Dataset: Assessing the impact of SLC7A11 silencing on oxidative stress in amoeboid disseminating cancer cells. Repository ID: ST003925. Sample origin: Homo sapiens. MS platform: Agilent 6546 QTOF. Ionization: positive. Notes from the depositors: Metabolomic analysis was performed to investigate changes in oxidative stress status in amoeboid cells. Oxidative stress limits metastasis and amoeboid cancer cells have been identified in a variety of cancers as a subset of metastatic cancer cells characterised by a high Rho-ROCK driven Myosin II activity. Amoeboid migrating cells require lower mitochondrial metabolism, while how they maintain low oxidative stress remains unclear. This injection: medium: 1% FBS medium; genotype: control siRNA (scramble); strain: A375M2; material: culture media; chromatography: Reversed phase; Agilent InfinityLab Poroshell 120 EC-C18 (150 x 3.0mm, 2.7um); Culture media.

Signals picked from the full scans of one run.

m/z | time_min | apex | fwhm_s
168.064 | 7.77 | 7.6e3 | 16
293.042 | 7.77 | 7.3e3 | 8
277.114 | 7.77 | 7.0e3 | 6
279.063 | 7.77 | 7.0e3 | 6
218.888 | 7.77 | 6.8e3 | 6
281.105 | 7.77 | 6.5e3 | 5
477.006 | 7.77 | 6.2e3 | 7
122.059 | 7.77 | 6.0e3 | 12
213.121 | 7.79 | 2.9e4 | 9
169.132 | 7.79 | 2.2e4 | 9
275.108 | 7.79 | 1.7e4 | 6
182.080 | 7.79 | 1.1e4 | 4
180.087 | 7.79 | 1.1e4 | 6
262.163 | 7.79 | 9.3e3 | 4
186.074 | 7.79 | 8.9e3 | 9
334.109 | 7.79 | 8.2e3 | 5
165.053 | 7.79 | 6.2e3 | 4
486.121 | 7.81 | 3.1e4 | 5
404.190 | 7.81 | 1.7e4 | 6
696.968 | 7.81 | 1.1e4 | 7
165.029 | 7.81 | 6.7e3 | 15
202.052 | 7.82 | 2.8e4 | 8
184.041 | 7.82 | 2.7e4 | 8
131.037 | 7.82 | 2.3e4 | 8
260.089 | 7.82 | 1.8e4 | 7
429.231 | 7.82 | 1.7e4 | 11
251.075 | 7.82 | 1.1e4 | 6
505.029 | 7.82 | 1.0e4 | 8
262.076 | 7.82 | 9.5e3 | 7
508.104 | 7.82 | 9.0e3 | 6
261.073 | 7.82 | 8.3e3 | 8
428.163 | 7.82 | 7.0e3 | 5
558.954 | 7.82 | 6.8e3 | 7
510.122 | 7.84 | 4.6e4 | 7
186.057 | 7.84 | 4.5e4 | 8
306.096 | 7.84 | 3.1e4 | 8
385.241 | 7.84 | 2.9e4 | 5
120.210 | 7.84 | 2.8e4 | 12
657.151 | 7.84 | 2.3e4 | 5
104.048 | 7.84 | 2.1e4 | 11
269.054 | 7.84 | 2.1e4 | 8
542.987 | 7.84 | 1.8e4 | 8
651.135 | 7.84 | 1.7e4 | 7
679.133 | 7.84 | 1.7e4 | 5
160.041 | 7.84 | 1.5e4 | 8
444.141 | 7.84 | 1.3e4 | 6
494.144 | 7.84 | 1.3e4 | 7
532.103 | 7.84 | 1.3e4 | 7
485.355 | 7.84 | 1.2e4 | 5
407.223 | 7.84 | 1.2e4 | 5
564.970 | 7.84 | 1.2e4 | 8
347.050 | 7.84 | 1.1e4 | 8
527.022 | 7.84 | 1.0e4 | 8
549.004 | 7.84 | 1.0e4 | 8
326.075 | 7.84 | 8.5e3 | 8
609.218 | 7.84 | 8.3e3 | 4
585.154 | 7.84 | 8.1e3 | 6
183.057 | 7.84 | 7.8e3 | 8
579.147 | 7.84 | 7.7e3 | 5
332.088 | 7.84 | 7.6e3 | 7
673.116 | 7.84 | 7.1e3 | 6
119.079 | 7.86 | 1.4e4 | 12
336.150 | 7.86 | 1.1e4 | 8
146.059 | 7.86 | 9.6e3 | 14
538.121 | 7.86 | 9.4e3 | 8
570.986 | 7.86 | 9.4e3 | 6
103.043 | 7.86 | 8.7e3 | 11
383.189 | 7.87 | 1.5e4 | 6
227.101 | 7.87 | 1.4e4 | 5
249.082 | 7.87 | 8.1e3 | 8
810.323 | 7.87 | 7.9e3 | 8
718.948 | 7.87 | 7.1e3 | 8
360.122 | 7.87 | 6.7e3 | 9
339.123 | 7.89 | 2.6e4 | 7
512.127 | 7.89 | 1.4e4 | 7
390.129 | 7.89 | 1.4e4 | 7
593.089 | 7.89 | 1.3e4 | 6
319.133 | 7.89 | 1.3e4 | 6
120.251 | 7.89 | 1.2e4 | 10
346.053 | 7.89 | 9.4e3 | 9
682.073 | 7.89 | 8.1e3 | 7
223.049 | 7.89 | 7.2e3 | 7
467.165 | 7.89 | 6.1e3 | 6
101.038 | 7.91 | 2.4e4 | 11
401.975 | 7.91 | 1.9e4 | 11
506.114 | 7.91 | 1.5e4 | 7
148.074 | 7.91 | 1.3e4 | 10
426.100 | 7.91 | 8.6e3 | 6
599.105 | 7.91 | 8.3e3 | 9
320.078 | 7.91 | 6.1e3 | 9
122.094 | 7.91 | 6.1e3 | 15
534.187 | 7.92 | 4.2e4 | 9
210.048 | 7.92 | 3.9e4 | 8
204.031 | 7.92 | 3.8e4 | 11
518.209 | 7.92 | 2.9e4 | 8
117.056 | 7.92 | 2.6e4 | 11
353.132 | 7.92 | 2.5e4 | 9
204.040 | 7.92 | 1.5e4 | 5
391.091 | 7.92 | 1.3e4 | 8
567.052 | 7.92 | 1.3e4 | 9
